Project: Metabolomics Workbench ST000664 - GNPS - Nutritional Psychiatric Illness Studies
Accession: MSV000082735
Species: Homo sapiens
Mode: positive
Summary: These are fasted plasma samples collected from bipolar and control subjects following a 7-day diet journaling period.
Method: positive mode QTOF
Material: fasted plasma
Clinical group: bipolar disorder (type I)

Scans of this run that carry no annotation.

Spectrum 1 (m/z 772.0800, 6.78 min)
124.9992 : 3
146.9809 : 2
184.0734 : 100
185.0757 : 13
186.0768 : 2
577.5116 : 4
599.4962 : 8
600.5029 : 7
723.4929 : 11
724.4924 : 11
760.5806 : 70
761.5820 : 66
762.5886 : 5
772.0714 : 12

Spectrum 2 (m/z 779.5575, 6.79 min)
184.0741 : 4
445.2659 : 1
478.3282 : 8
504.3438 : 12
505.3478 : 1
577.5236 : 3
596.5344 : 5
638.4327 : 1
638.5321 : 1
651.4323 : 3
651.4535 : 1
651.9418 : 1
666.2762 : 2
720.5306 : 8
739.4526 : 2
760.5814 : 9
761.5813 : 3
779.5582 : 100

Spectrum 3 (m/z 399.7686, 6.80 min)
86.0974 : 6
162.9469 : 5
163.0145 : 7
295.1984 : 16
313.1913 : 5
321.2069 : 100
322.2094 : 2
322.2232 : 8
339.2280 : 22
382.3671 : 4
399.7714 : 18

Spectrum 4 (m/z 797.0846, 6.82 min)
124.9995 : 4
184.0728 : 100
185.0761 : 22
186.0786 : 9
600.5087 : 3
723.5060 : 3
724.4998 : 3
760.5873 : 26
761.5851 : 21
773.5005 : 4
774.5147 : 3
782.5626 : 25
783.5684 : 23
784.5768 : 4
786.6083 : 7
787.6034 : 5
788.6224 : 3
797.0745 : 19

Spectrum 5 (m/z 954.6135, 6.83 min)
184.0730 : 10
760.5836 : 100
954.6095 : 28

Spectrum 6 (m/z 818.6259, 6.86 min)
184.0735 : 30
760.5826 : 37
786.6049 : 2
810.5986 : 100

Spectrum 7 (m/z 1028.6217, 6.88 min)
184.0721 : 8
786.6061 : 14
786.6299 : 4
810.5816 : 7
811.6106 : 3
831.9484 : 2
834.5925 : 100
836.6078 : 2

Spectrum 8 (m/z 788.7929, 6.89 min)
86.0976 : 3
125.0001 : 8
184.0733 : 100
185.0760 : 57
186.0777 : 33
525.3723 : 3
526.3762 : 3
786.0782 : 16
786.5942 : 2

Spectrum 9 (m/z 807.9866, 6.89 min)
184.0734 : 47
185.0774 : 5
625.5126 : 4
749.5098 : 6
786.5982 : 84
787.6024 : 100
788.6042 : 32

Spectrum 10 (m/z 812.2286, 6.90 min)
86.0975 : 2
124.9998 : 5
184.0734 : 100
185.0761 : 33
186.0779 : 10
810.0005 : 6
810.5948 : 2

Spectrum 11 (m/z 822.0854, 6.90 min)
124.9993 : 4
184.0732 : 100
185.0746 : 13
526.3198 : 4
627.5348 : 11
649.5161 : 27
650.5037 : 10
650.5362 : 6
773.4805 : 5
773.5063 : 17
774.5159 : 14
774.5557 : 6
786.5957 : 7
787.6050 : 7
810.5955 : 89
811.6053 : 87
812.6106 : 6
822.0921 : 18

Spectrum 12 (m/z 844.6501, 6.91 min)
184.0729 : 13
786.5970 : 100
844.6460 : 17

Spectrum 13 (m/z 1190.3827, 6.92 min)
184.0725 : 7
625.5131 : 2
749.5036 : 6
774.5953 : 2
786.5958 : 78
787.5993 : 11
808.5763 : 100
809.5819 : 12
810.5887 : 4
1190.3810 : 19

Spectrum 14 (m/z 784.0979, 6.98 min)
184.0743 : 100
185.0768 : 7
760.5798 : 3

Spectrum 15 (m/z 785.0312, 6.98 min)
125.0006 : 3
184.0741 : 100
185.0768 : 10
760.5746 : 4
761.5884 : 5
782.5633 : 6

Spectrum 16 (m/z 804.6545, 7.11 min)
184.0737 : 16
746.6027 : 100
774.6011 : 3
796.5807 : 3
804.6470 : 28

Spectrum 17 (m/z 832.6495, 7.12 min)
184.0731 : 28
506.3607 : 5
507.3554 : 3
528.3444 : 4
529.3498 : 3
649.5125 : 16
690.4526 : 2
773.5053 : 19
774.5942 : 100
810.5999 : 2
811.6116 : 2
812.6076 : 52
813.6190 : 4

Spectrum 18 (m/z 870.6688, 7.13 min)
184.0736 : 10
812.6088 : 100
870.6619 : 14

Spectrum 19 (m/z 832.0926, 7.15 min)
184.0730 : 7
506.3607 : 10
507.3601 : 4
528.3464 : 11
529.3470 : 4
629.5532 : 3
630.5402 : 2
649.5140 : 8
689.4418 : 2
689.9631 : 5
773.5026 : 11
773.6097 : 3
774.5945 : 17
792.4845 : 2
810.6003 : 5
812.6089 : 6
813.6166 : 4
832.0897 : 100

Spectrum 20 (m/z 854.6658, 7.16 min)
184.0729 : 13
795.6092 : 4
796.6164 : 100
854.6652 : 20

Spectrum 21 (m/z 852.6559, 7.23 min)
184.0723 : 13
794.6017 : 100
852.6478 : 28

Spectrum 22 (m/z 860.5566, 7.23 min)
146.9812 : 4
184.0714 : 12
492.3428 : 9
579.5400 : 6
590.3207 : 8
655.5833 : 5
676.5311 : 9
677.5475 : 43
761.5959 : 6
800.5095 : 4
800.5555 : 20
801.5359 : 77
802.6255 : 100
857.8216 : 6

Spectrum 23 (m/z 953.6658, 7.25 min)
184.0726 : 16
759.6341 : 100
953.6642 : 22

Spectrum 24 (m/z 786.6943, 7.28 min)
124.9999 : 4
184.0736 : 100
185.0764 : 23
768.6440 : 8
784.1210 : 8
784.5794 : 2

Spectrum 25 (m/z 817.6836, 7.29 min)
184.0724 : 41
465.3477 : 7
759.6302 : 100
811.5745 : 2

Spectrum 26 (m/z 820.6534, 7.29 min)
184.0730 : 30
761.5422 : 2
762.5964 : 100

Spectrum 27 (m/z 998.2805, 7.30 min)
184.0754 : 1
223.0663 : 1
266.9972 : 2
281.0499 : 5
341.0156 : 5
355.0671 : 19
371.0997 : 18
415.0239 : 1
429.0872 : 15
445.1189 : 14
503.1055 : 6
519.1400 : 3
577.1270 : 1
762.6011 : 1
788.6157 : 2
963.2524 : 9
995.0960 : 1
998.2806 : 100

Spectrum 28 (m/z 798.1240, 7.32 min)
124.9997 : 3
184.0730 : 100
185.0759 : 14
624.5666 : 6
748.5595 : 8
751.5186 : 4
785.6483 : 20
788.6119 : 74
789.6144 : 77
790.6201 : 33

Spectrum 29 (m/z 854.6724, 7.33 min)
184.0715 : 14
796.6187 : 100
854.6733 : 14

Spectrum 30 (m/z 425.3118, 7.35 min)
79.0578 : 1
124.9982 : 1
162.9455 : 15
180.9542 : 1
184.0782 : 3
222.0213 : 5
240.0477 : 1
262.1457 : 1
262.2501 : 10
262.2794 : 1
264.2708 : 5
264.2946 : 1
381.1535 : 1
390.3645 : 4
398.1802 : 1
416.3038 : 12
416.8055 : 3
425.3099 : 100

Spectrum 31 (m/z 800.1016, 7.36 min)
146.9830 : 2
184.0731 : 72
185.0777 : 8
186.0802 : 3
605.5607 : 3
606.5792 : 4
627.5297 : 9
627.5621 : 3
628.5358 : 12
657.9799 : 2
751.5296 : 12
752.5158 : 6
752.5444 : 4
788.6124 : 100
789.6148 : 100
790.6205 : 15
791.6395 : 2
800.1069 : 21

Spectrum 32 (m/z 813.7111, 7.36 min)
124.9996 : 3
184.0735 : 100
185.0761 : 35
186.0774 : 12
795.6625 : 7
811.0555 : 5

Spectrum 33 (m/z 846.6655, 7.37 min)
184.0735 : 13
788.6115 : 100
846.6563 : 19

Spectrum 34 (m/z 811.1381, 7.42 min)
124.9986 : 3
184.0722 : 100
627.5286 : 2
628.5334 : 2
751.5212 : 3
752.5253 : 4
788.6128 : 3
793.6533 : 8
809.0640 : 5

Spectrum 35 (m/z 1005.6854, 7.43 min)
184.0706 : 14
810.5978 : 4
811.5809 : 7
811.6633 : 100
1005.6870 : 25

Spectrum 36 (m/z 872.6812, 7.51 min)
184.0739 : 10
814.6290 : 100
872.6738 : 23

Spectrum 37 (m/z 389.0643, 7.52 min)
116.9680 : 28
134.9790 : 4
195.0363 : 100
371.0538 : 20
389.0645 : 7

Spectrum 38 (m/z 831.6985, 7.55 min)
184.0737 : 34
773.6503 : 65
831.6921 : 100

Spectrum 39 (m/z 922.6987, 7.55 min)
184.0739 : 7
864.6439 : 100
922.6884 : 29

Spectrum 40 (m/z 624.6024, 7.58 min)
59.0629 : 17
195.0355 : 4
237.0824 : 9
327.2906 : 2
339.2905 : 1
340.3053 : 2
344.9816 : 2
369.3512 : 1
372.0587 : 3
431.1041 : 4
463.3759 : 3
491.4059 : 2
548.5426 : 5
589.5074 : 14
606.5903 : 4
607.5371 : 2
622.5529 : 3
624.6025 : 100

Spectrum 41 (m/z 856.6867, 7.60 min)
184.0740 : 12
796.6310 : 8
798.6345 : 100

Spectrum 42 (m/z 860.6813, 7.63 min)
184.0732 : 12
677.5468 : 3
801.5421 : 4
802.6332 : 100

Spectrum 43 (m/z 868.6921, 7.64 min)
184.0727 : 12
810.6016 : 100

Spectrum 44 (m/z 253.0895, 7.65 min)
59.0629 : 42
88.9369 : 3
114.9525 : 3
116.9684 : 74
134.9783 : 6
152.9888 : 3
195.0363 : 100
253.0895 : 11

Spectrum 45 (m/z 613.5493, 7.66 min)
266.9980 : 8
282.0535 : 7
312.2689 : 9
314.2774 : 22
315.2823 : 18
316.2859 : 15
338.2746 : 13
339.2796 : 12
340.2878 : 15
342.2939 : 8
355.0631 : 7
356.0728 : 27
357.0688 : 28
358.0708 : 31
417.0233 : 8
576.4968 : 7
578.5100 : 100
613.5435 : 50

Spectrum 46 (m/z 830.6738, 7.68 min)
184.0731 : 18
668.6355 : 4
770.5995 : 3
772.6182 : 100
830.6706 : 92

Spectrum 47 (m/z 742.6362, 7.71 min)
100.1151 : 15
184.0751 : 100
337.2723 : 53
406.2976 : 7
406.3289 : 18
469.3493 : 49
480.3544 : 4
579.5349 : 61
601.5139 : 4
601.5347 : 18
627.5316 : 9
683.5151 : 19
707.5975 : 19

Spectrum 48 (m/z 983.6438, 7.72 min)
184.0731 : 13
185.0775 : 3
787.6717 : 3
788.6696 : 25
789.6699 : 100

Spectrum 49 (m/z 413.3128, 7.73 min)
104.1086 : 2
118.9203 : 3
148.8875 : 4
162.9477 : 20
184.0751 : 4
222.0222 : 5
232.9827 : 50
250.9902 : 14
264.2687 : 16
293.0053 : 56
311.0146 : 11
353.0338 : 2
353.0566 : 6
353.0892 : 6
378.2952 : 3
404.3097 : 30
404.8027 : 3
413.3146 : 100

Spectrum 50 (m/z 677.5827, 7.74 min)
59.0636 : 43
337.2711 : 27
339.2894 : 15
400.3351 : 2
579.5292 : 21
579.5507 : 8
677.5746 : 100

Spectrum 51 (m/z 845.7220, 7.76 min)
184.0740 : 21
787.6651 : 100
845.7173 : 14

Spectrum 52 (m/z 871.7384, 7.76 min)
184.0739 : 19
813.6792 : 100
871.7325 : 13

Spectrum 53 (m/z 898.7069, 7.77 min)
184.0726 : 21
813.6615 : 2
838.6268 : 5
840.6436 : 100

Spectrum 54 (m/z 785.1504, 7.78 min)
184.0733 : 100
185.0805 : 8
723.2671 : 3
726.5227 : 2
758.5474 : 2
760.5837 : 5
760.6109 : 7
781.5872 : 3
782.5936 : 3
783.1820 : 3
785.1521 : 3

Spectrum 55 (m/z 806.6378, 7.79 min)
184.0737 : 8
386.2802 : 1
389.3024 : 3
415.3166 : 1
418.3005 : 2
504.8473 : 1
586.5961 : 5
604.5993 : 6
623.4933 : 2
665.5836 : 8
747.4958 : 1
748.6155 : 15
766.5649 : 1
777.0929 : 3
777.6063 : 1
787.6747 : 1
804.0262 : 1
806.6342 : 100

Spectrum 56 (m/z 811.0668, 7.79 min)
146.9840 : 3
184.0737 : 42
185.0768 : 3
587.5946 : 2
626.5839 : 28
627.5831 : 77
628.5916 : 7
750.5765 : 27
751.5770 : 100
752.5074 : 2
752.5800 : 17
776.6000 : 2
786.5996 : 3
787.6735 : 10
808.0437 : 3
808.5986 : 3

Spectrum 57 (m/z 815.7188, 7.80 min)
124.9995 : 3
184.0737 : 100
185.0766 : 34
186.0779 : 12
797.6718 : 9
813.0684 : 5

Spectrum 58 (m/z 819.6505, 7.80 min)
184.0734 : 9
185.0767 : 1
390.3671 : 1
586.5961 : 1
604.5824 : 1
604.6118 : 2
612.5993 : 2
630.6117 : 2
636.6357 : 1
760.6002 : 3
761.5836 : 21
787.6669 : 1
790.1163 : 3
790.5928 : 1
802.6596 : 1
817.0482 : 1
819.6589 : 100

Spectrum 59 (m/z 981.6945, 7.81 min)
184.0737 : 15
787.6645 : 100
981.6944 : 21

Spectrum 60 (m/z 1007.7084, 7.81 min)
184.0728 : 13
813.6806 : 100
1007.7106 : 22

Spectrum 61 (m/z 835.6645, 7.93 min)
652.5970 : 14
776.5894 : 26
832.9865 : 1
835.6591 : 100

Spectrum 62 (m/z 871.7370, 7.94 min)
184.0733 : 18
813.6802 : 100
871.7318 : 14

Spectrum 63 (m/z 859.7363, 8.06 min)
184.0734 : 18
801.6810 : 100
859.7239 : 26

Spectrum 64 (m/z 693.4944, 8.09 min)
236.2367 : 14
254.2459 : 3
295.1826 : 7
295.1993 : 11
321.2070 : 63
339.2216 : 7
377.2306 : 15
558.5518 : 3
576.5652 : 53
578.5219 : 4
594.5764 : 24
633.4763 : 100
633.5295 : 5
691.3140 : 7

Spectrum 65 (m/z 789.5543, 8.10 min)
116.9693 : 5
184.0740 : 68
185.0774 : 10
195.0363 : 100
789.5434 : 10

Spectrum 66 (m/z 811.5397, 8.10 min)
184.0731 : 30
185.0753 : 3
217.0171 : 38
262.2521 : 12
263.2578 : 7
612.6021 : 2
613.6085 : 9
617.5098 : 90
630.6181 : 5
631.6140 : 40
649.6367 : 5
752.5719 : 5
793.6702 : 100

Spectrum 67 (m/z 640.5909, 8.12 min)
339.2893 : 30
340.2925 : 57
341.2957 : 39
603.5335 : 3
604.5377 : 3
605.5396 : 100
623.5487 : 11

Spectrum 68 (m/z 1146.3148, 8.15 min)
281.0512 : 3
341.0197 : 4
355.0705 : 12
371.1006 : 11
429.0865 : 9
445.1211 : 10
503.1097 : 2
519.1478 : 2
550.6202 : 2
823.6919 : 2
835.6806 : 3
836.6445 : 2
849.6702 : 1
1095.2432 : 2
1111.2572 : 3
1111.2986 : 6
1111.3376 : 3
1146.3218 : 100

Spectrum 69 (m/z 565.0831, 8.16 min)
116.9688 : 3
195.0356 : 27
268.9493 : 3
310.9962 : 5
329.0073 : 12
353.0431 : 3
371.0540 : 100
565.0806 : 8

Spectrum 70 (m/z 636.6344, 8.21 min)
59.0622 : 11
195.0402 : 3
252.2673 : 3
264.2681 : 20
296.2980 : 3
309.2787 : 3
313.2693 : 6
337.2750 : 18
339.2841 : 28
341.3090 : 2
598.8002 : 2
601.5112 : 44
618.5678 : 2
618.6133 : 58
619.0229 : 4
619.5051 : 4
619.5447 : 7
636.6307 : 100

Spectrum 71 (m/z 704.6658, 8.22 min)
59.0629 : 13
184.0740 : 4
185.0713 : 1
262.2529 : 1
589.5667 : 1
628.5814 : 1
628.6036 : 4
645.0397 : 1
646.6172 : 2
687.4963 : 1
702.3892 : 1
702.4491 : 1
704.6656 : 100

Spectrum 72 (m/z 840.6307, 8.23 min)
184.0713 : 34
195.0356 : 14
655.6007 : 9
656.6104 : 11
656.6315 : 4
657.6228 : 36
778.6152 : 4
779.5891 : 6
780.6077 : 19
781.6151 : 97
781.6768 : 5
782.5646 : 100
815.7360 : 5
820.6556 : 10
838.6750 : 11

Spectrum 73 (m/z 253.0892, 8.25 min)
59.0632 : 41
88.9376 : 3
114.9530 : 2
116.9684 : 69
134.9784 : 6
152.9886 : 2
195.0363 : 100
253.0886 : 12

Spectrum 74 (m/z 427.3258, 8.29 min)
86.0964 : 1
118.9185 : 2
121.0984 : 1
136.9329 : 2
162.9465 : 19
180.9551 : 1
184.0716 : 2
222.0193 : 6
232.9926 : 1
233.0042 : 1
240.0386 : 2
264.2663 : 14
295.2088 : 3
308.2119 : 2
406.3333 : 1
418.3242 : 28
418.8295 : 3
427.3259 : 100
